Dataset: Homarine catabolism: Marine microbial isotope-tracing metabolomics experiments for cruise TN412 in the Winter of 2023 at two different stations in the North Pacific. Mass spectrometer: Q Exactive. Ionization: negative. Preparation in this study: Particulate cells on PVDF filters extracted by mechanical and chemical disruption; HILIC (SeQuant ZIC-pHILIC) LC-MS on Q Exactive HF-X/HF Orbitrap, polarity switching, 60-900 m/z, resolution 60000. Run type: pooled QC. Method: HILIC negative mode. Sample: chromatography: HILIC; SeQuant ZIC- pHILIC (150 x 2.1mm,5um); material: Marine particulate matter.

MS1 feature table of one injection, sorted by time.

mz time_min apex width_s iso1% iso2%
222.915 9.03 4.6e4 34 - -
312.902 9.05 1.1e5 38 - -
172.023 9.05 5.6e4 13 - -
76.969 9.06 4.3e5 83 - -
116.928 9.06 1.6e5 54 - -
93.045 9.06 8.3e4 15 - -
154.947 9.08 5.3e4 24 - -
84.044 9.15 6.4e4 12 - -
116.071 9.18 1.4e5 14 - -
61.027 9.20 7.1e4 44 - -
94.040 9.21 5.7e4 12 - -
146.054 9.21 5.7e4 18 - -
87.008 9.21 5.3e4 38 - -
176.057 9.21 5.2e4 8 - -
71.013 9.21 4.8e4 26 - -
61.005 9.23 6.5e4 25 - -
253.093 9.26 1.5e5 11 - -
96.976 9.26 1.4e5 120 - -
165.894 9.26 1.1e5 6 - -
163.896 9.26 9.4e4 7 - -
196.062 9.26 7.0e4 17 - -
239.105 9.26 4.8e4 39 - -
61.036 9.28 7.2e4 16 - -
103.998 9.29 4.5e4 49 - -
212.017 9.32 5.6e4 34 - -
61.017 9.34 3.2e5 7 - -
61.115 9.34 1.9e5 42 - -
303.681 9.34 1.1e5 30 - -
193.073 9.34 6.1e4 8 - -
61.017 9.35 4.2e5 13 - -
224.875 9.35 6.2e4 9 - -
211.912 9.35 6.1e4 9 - -
67.029 9.37 1.8e5 12 - -
125.035 9.37 1.7e5 8 - -
111.019 9.37 1.4e5 11 - -
152.995 9.37 1.3e5 12 - -
151.025 9.37 1.2e5 23 - -
164.046 9.37 1.1e5 8 - -
76.003 9.37 8.8e4 14 - -
95.060 9.37 7.4e4 10 - -
226.873 9.37 5.6e4 7 - -
157.051 9.38 4.5e5 16 - -
159.067 9.38 4.5e5 5 - -
123.055 9.38 4.3e5 13 - -
107.024 9.38 4.3e5 4 - -
111.055 9.38 4.1e5 4 - -
110.035 9.38 4.0e5 13 - -
150.066 9.38 3.9e5 17 - -
147.067 9.38 3.8e5 5 - -
186.078 9.38 3.8e5 5 - -
95.024 9.38 3.6e5 5 - -
90.009 9.38 3.6e5 5 - -
166.957 9.38 3.6e5 5 - -
65.997 9.38 3.4e5 7 - -
124.051 9.38 3.2e5 9 - -
175.062 9.38 3.1e5 6 - -
108.019 9.38 2.9e5 5 - -
149.046 9.38 2.8e5 4 - -
162.067 9.38 2.8e5 11 - -
138.066 9.38 2.7e5 7 - -
86.024 9.38 2.6e5 22 - -
177.078 9.38 2.6e5 7 - -
135.067 9.38 2.5e5 5 - -
93.008 9.38 2.5e5 7 - -
96.056 9.38 2.4e5 12 - -
189.078 9.38 2.4e5 13 - -
98.024 9.38 2.3e5 6 - -
172.062 9.38 2.3e5 5 - -
121.040 9.38 2.3e5 7 - -
108.056 9.38 2.2e5 9 - -
69.008 9.38 2.2e5 9 - -
198.078 9.38 2.1e5 5 - -
134.071 9.38 2.1e5 5 - -
137.035 9.38 2.1e5 4 - -
146.071 9.38 2.1e5 13 - -
160.062 9.38 2.0e5 4 - -
156.942 9.38 2.0e5 6 - -
133.040 9.38 2.0e5 5 - -
116.024 9.38 2.0e5 10 - -
97.040 9.38 1.8e5 14 - -
173.083 9.38 1.8e5 9 - -
173.046 9.38 1.8e5 4 - -
375.605 9.38 1.7e5 11 - -
377.603 9.38 1.7e5 5 - -
161.046 9.38 1.7e5 12 - -
119.024 9.38 1.7e5 5 - -
99.019 9.38 1.6e5 12 - -
146.035 9.38 1.6e5 4 - -
202.073 9.38 1.6e5 6 - -
124.990 9.38 1.5e5 6 - -
201.078 9.38 1.5e5 5 - -
89.013 9.38 1.5e5 9 - -
104.024 9.38 1.5e5 5 - -
216.089 9.38 1.5e5 9 - -
135.055 9.38 1.4e5 6 - -
117.020 9.38 1.4e5 6 - -
187.062 9.38 1.4e5 8 - -
139.050 9.38 1.4e5 6 - -
148.062 9.38 1.4e5 6 - -
152.046 9.38 1.4e5 9 - -
185.083 9.38 1.3e5 8 - -
165.077 9.38 1.3e5 7 - -
183.067 9.38 1.3e5 8 - -
114.019 9.38 1.2e5 28 - -
174.067 9.38 1.2e5 6 - -
84.019 9.38 1.2e5 7 - -
113.035 9.38 1.2e5 5 - -
76.987 9.38 1.2e5 5 - -
138.030 9.38 1.2e5 8 - -
222.765 9.38 1.1e5 8 - -
120.019 9.38 1.1e5 4 - -
166.062 9.38 1.1e5 8 - -
158.046 9.38 1.1e5 14 - -
176.082 9.38 1.1e5 6 - -
98.035 9.38 1.1e5 9 - -
151.062 9.38 1.1e5 6 - -
190.073 9.38 1.1e5 6 - -
94.004 9.38 1.0e5 7 - -
94.029 9.38 1.0e5 21 - -
174.078 9.38 1.0e5 7 - -
161.083 9.38 9.9e4 20 - -
210.078 9.38 9.7e4 14 - -
191.093 9.38 9.7e4 7 - -
137.046 9.38 9.7e4 10 - -
142.040 9.38 9.6e4 12 - -
200.094 9.38 9.4e4 14 - -
184.062 9.38 9.1e4 19 - -
225.089 9.38 8.9e4 18 - -
156.056 9.38 8.7e4 16 - -
100.039 9.38 8.5e4 51 - -
96.008 9.38 8.4e4 16 - -
223.074 9.38 7.7e4 5 - -
147.030 9.38 7.3e4 6 - -
169.051 9.38 7.0e4 14 - -
230.105 9.38 6.3e4 9 - -
78.954 9.38 5.8e4 5 - -
115.050 9.38 5.3e4 7 - -
93.045 9.38 5.3e4 7 - -
164.082 9.40 8.6e4 4 - -
110.024 9.40 5.1e4 4 - -
123.019 9.41 8.0e4 28 - -
184.007 9.41 4.9e4 37 - -
160.842 9.43 1.5e5 15 - -
158.844 9.43 6.6e4 14 - -
254.882 9.44 1.6e5 19 - -
74.024 9.44 1.6e5 22 - -
214.080 9.44 1.5e5 23 - -
263.740 9.44 1.5e5 10 - -
84.008 9.44 1.0e5 9 - -
80.929 9.44 8.9e4 19 - -
127.050 9.44 5.9e4 17 - -
115.039 9.44 5.4e4 12 - -
121.029 9.46 1.1e5 11 - -
129.091 9.46 7.7e4 26 - -
61.036 9.46 7.6e4 6 - -
305.680 9.47 1.0e5 33 - -
118.910 9.47 8.4e4 23 - -
260.741 9.49 4.2e5 10 - -
178.844 9.49 3.1e5 19 - -
180.841 9.49 3.0e5 20 - -
294.689 9.49 1.1e5 21 - -
388.639 9.49 1.0e5 16 - -
61.027 9.49 8.9e4 7 - -
156.997 9.49 8.9e4 9 - -
390.637 9.49 6.7e4 11 - -
164.082 9.49 6.4e4 12 - -
212.132 9.50 4.9e4 10 - -
123.996 9.50 4.5e4 21 - -
308.676 9.52 2.1e5 31 - -
296.688 9.52 1.8e5 17 - -
252.884 9.52 1.6e5 18 - -
298.686 9.52 1.3e5 16 - -
286.731 9.52 1.3e5 15 - -
284.733 9.52 1.2e5 18 - -
301.683 9.52 1.1e5 24 - -
78.931 9.52 8.1e4 21 - -
120.908 9.52 7.9e4 26 - -
214.081 9.54 1.9e5 38 - -
162.840 9.54 7.9e4 18 - -
190.073 9.54 6.2e4 5 - -
141.922 9.54 5.2e4 5 - -
61.005 9.55 5.3e4 12 - -
310.675 9.57 8.4e4 25 - -
263.924 9.57 6.8e4 8 - -
300.685 9.58 1.6e5 28 - -
265.922 9.58 1.3e5 11 - -
94.913 9.58 6.2e4 17 - -
141.001 9.60 1.1e5 24 - -
168.049 9.61 7.1e4 37 - -
61.027 9.61 6.0e4 6 - -
138.019 9.61 4.4e4 11 - -
224.875 9.65 4.5e4 8 - -
212.132 9.66 4.3e4 38 - -
72.008 9.68 5.8e4 32 - -
87.044 9.69 2.4e5 14 - -
114.055 9.69 1.4e5 11 - -
163.896 9.69 9.6e4 12 - -
165.894 9.71 7.2e4 18 - -
211.912 9.71 4.3e4 7 - -
61.017 9.72 3.9e5 8 - -
91.021 9.72 1.6e5 70 - -
228.932 9.74 3.8e5 17 - -
246.930 9.74 3.5e5 16 - -
115.075 9.74 1.7e5 66 - -
61.018 9.74 1.3e5 7 - -
238.949 9.74 8.7e4 20 - -
222.915 9.74 8.5e4 8 - -
222.765 9.74 7.7e4 6 - -
61.036 9.74 6.7e4 44 - -
206.937 9.74 6.4e4 19 - -
115.039 9.74 5.4e4 44 - -
312.902 9.75 1.5e5 20 - -
93.033 9.75 1.5e5 7 - -
294.904 9.75 1.4e5 20 - -
61.027 9.75 7.3e4 14 - -
256.236 9.75 5.5e4 16 - -
283.638 9.75 4.4e4 36 - -
188.939 9.77 4.0e5 9 - -
166.957 9.77 2.6e5 4 - -
76.990 9.77 2.3e5 19 - -
132.983 9.77 2.1e5 6 - -
142.962 9.77 1.1e5 5 - -
228.089 9.77 7.0e4 25 - -
178.062 9.77 6.7e4 17 - -
132.019 9.77 6.6e4 9 - -
400.868 9.77 6.2e4 17 - -
112.039 9.77 5.6e4 16 - -
212.018 9.77 4.4e4 45 - -
214.081 9.79 1.6e5 34 - -
334.897 9.79 1.1e5 13 - -
84.027 9.79 6.2e4 29 - -
184.007 9.79 4.4e4 11 - -
139.050 9.80 7.3e4 39 - -
108.039 9.82 9.0e4 18 - -
282.084 9.82 6.2e4 10 - -
242.104 9.82 4.8e4 19 - -
116.034 9.82 4.4e4 7 - -
66.009 9.85 3.9e5 17 - -
110.035 9.85 3.8e5 22 - -
65.997 9.85 3.8e5 20 - -
107.024 9.85 3.3e5 21 - -
138.066 9.85 3.2e5 20 - -
108.019 9.85 2.9e5 16 - -
186.078 9.85 2.7e5 40 - -
69.008 9.85 2.2e5 9 - -
134.071 9.85 1.7e5 17 - -
187.062 9.85 1.7e5 18 - -
108.056 9.85 1.7e5 14 - -
125.035 9.85 1.5e5 39 - -
137.035 9.85 1.3e5 20 - -
185.083 9.85 1.3e5 12 - -
165.078 9.85 1.2e5 19 - -
113.035 9.85 1.2e5 18 - -
135.030 9.85 1.1e5 15 - -
191.093 9.85 1.0e5 19 - -
94.004 9.85 8.9e4 16 - -
127.050 9.85 8.7e4 15 - -
146.054 9.85 8.2e4 25 - -
199.073 9.85 7.7e4 14 - -
94.913 9.85 7.0e4 7 - -
203.093 9.85 6.1e4 29 - -
122.071 9.85 6.0e4 25 - -
110.024 9.85 5.9e4 16 - -
93.045 9.85 5.9e4 23 - -
84.044 9.85 5.7e4 30 - -
131.043 9.85 5.6e4 12 - -
96.911 9.85 4.5e4 12 - -
217.073 9.85 4.3e4 5 - -
201.089 9.85 4.3e4 9 - -
95.024 9.86 3.5e5 20 - -
97.040 9.86 1.8e5 24 - -
173.083 9.86 1.7e5 15 - -
164.046 9.86 9.3e4 13 - -
98.035 9.86 8.5e4 27 - -
76.003 9.86 6.2e4 17 - -
169.051 9.86 6.0e4 24 - -
182.955 9.86 4.5e4 9 - -
239.105 9.86 4.3e4 12 - -
104.024 9.88 7.4e4 17 - -
176.082 9.88 5.7e4 25 - -
418.866 9.88 5.6e4 18 - -
103.998 9.88 5.4e4 23 - -
133.051 9.91 4.5e5 21 - -
118.040 9.91 4.4e5 21 - -
171.067 9.91 4.1e5 27 - -
163.062 9.91 3.9e5 28 - -
150.066 9.91 3.8e5 24 - -
157.051 9.91 3.7e5 19 - -
122.035 9.91 3.6e5 28 - -
90.009 9.91 3.6e5 8 - -
159.067 9.91 3.5e5 21 - -
124.051 9.91 3.2e5 21 - -
147.067 9.91 3.0e5 21 - -
162.067 9.91 2.5e5 15 - -
175.062 9.91 2.5e5 21 - -
144.056 9.91 2.3e5 17 - -
121.040 9.91 2.1e5 21 - -
149.046 9.91 1.9e5 18 - -
198.078 9.91 1.9e5 21 - -
177.078 9.91 1.9e5 21 - -
96.056 9.91 1.9e5 13 - -
89.013 9.91 1.7e5 11 - -
116.024 9.91 1.7e5 17 - -
189.078 9.91 1.7e5 39 - -
93.033 9.91 1.7e5 38 - -
172.062 9.91 1.7e5 21 - -
119.024 9.91 1.3e5 14 - -
160.051 9.91 1.3e5 21 - -
173.046 9.91 1.2e5 17 - -
119.060 9.91 1.1e5 20 - -
161.083 9.91 1.1e5 22 - -
216.089 9.91 1.0e5 13 - -
117.020 9.91 9.0e4 12 - -
115.029 9.91 8.7e4 6 - -
156.056 9.91 8.6e4 9 - -
160.062 9.91 8.5e4 18 - -
201.078 9.91 8.5e4 16 - -
164.082 9.91 8.5e4 18 - -
138.030 9.91 7.9e4 39 - -
158.046 9.91 7.7e4 28 - -
210.078 9.91 7.2e4 15 - -
79.029 9.91 7.2e4 21 - -
188.057 9.91 7.2e4 14 - -
137.046 9.91 6.6e4 24 - -
151.062 9.91 6.5e4 28 - -
151.051 9.91 6.3e4 13 - -
191.057 9.91 6.1e4 15 - -
147.030 9.91 5.8e4 14 - -
155.036 9.91 5.8e4 20 - -
93.008 9.92 2.5e5 9 - -
202.073 9.92 1.4e5 20 - -
190.073 9.92 1.2e5 20 - -
123.019 9.92 1.0e5 9 - -
200.094 9.92 9.9e4 41 - -
96.008 9.92 9.1e4 33 - -
174.078 9.92 9.0e4 15 - -
150.030 9.92 8.6e4 14 - -
225.089 9.92 8.5e4 26 - -
158.072 9.92 8.4e4 22 - -
162.078 9.92 7.8e4 44 - -
174.067 9.92 7.3e4 29 - -
193.073 9.92 6.6e4 15 - -
169.098 9.92 6.3e4 34 - -
117.045 9.92 6.1e4 18 - -
188.094 9.92 6.0e4 15 - -
137.071 9.92 5.9e4 18 - -
94.040 9.92 5.9e4 18 - -
176.057 9.92 5.4e4 23 - -
115.014 9.92 5.0e4 13 - -
172.957 9.92 4.8e4 22 - -
87.044 9.95 2.1e5 42 - -
95.060 9.95 4.8e4 18 - -
414.163 9.97 1.3e5 13 - -
116.927 9.97 1.2e5 21 - -
101.023 9.97 4.6e4 50 - -
61.001 9.98 1.9e5 7 - -
260.731 9.98 6.9e4 6 - -
258.733 9.98 6.9e4 6 - -
61.027 9.98 6.1e4 14 - -
239.923 9.98 5.8e4 18 - -
304.921 9.98 4.3e4 11 - -
170.996 9.98 4.3e4 13 - -
204.089 10.02 6.6e4 36 - -
243.100 10.02 5.0e4 23 - -
99.055 10.02 4.3e4 12 - -
156.997 10.03 1.0e5 32 - -
256.236 10.05 4.8e4 9 - -
76.987 10.06 4.0e5 5 - -
84.019 10.06 1.2e5 40 - -
140.046 10.06 7.6e4 46 - -
61.004 10.06 5.7e4 27 - -
212.786 10.06 5.5e4 15 - -
152.995 10.08 1.9e5 9 - -
95.979 10.08 1.6e5 38 - -
216.780 10.08 1.1e5 12 - -
61.027 10.08 6.4e4 32 - -
218.778 10.08 5.7e4 11 - -
180.958 10.11 3.8e5 4 - -
166.957 10.11 2.4e5 5 - -
198.924 10.11 1.2e5 7 - -
179.057 10.11 6.8e4 9 - -
96.959 10.11 5.4e4 5 - -
118.951 10.11 4.7e4 16 - -
198.892 10.11 4.7e4 8 - -
253.093 10.12 2.4e5 12 - -
214.783 10.12 9.2e4 14 - -
215.010 10.12 6.0e4 24 - -
180.066 10.14 6.5e4 16 - -
167.836 10.14 4.3e4 23 - -
76.990 10.15 3.1e5 16 - -
74.961 10.15 2.8e5 45 - -
164.835 10.15 1.3e5 5 - -
132.867 10.15 9.0e4 21 - -
148.961 10.15 4.3e4 6 - -
289.070 10.17 1.2e5 10 - -
168.836 10.18 2.3e5 25 - -
172.830 10.18 2.1e5 21 - -
138.874 10.18 1.6e5 22 - -
140.872 10.18 6.7e4 17 - -
170.833 10.20 3.7e5 27 - -
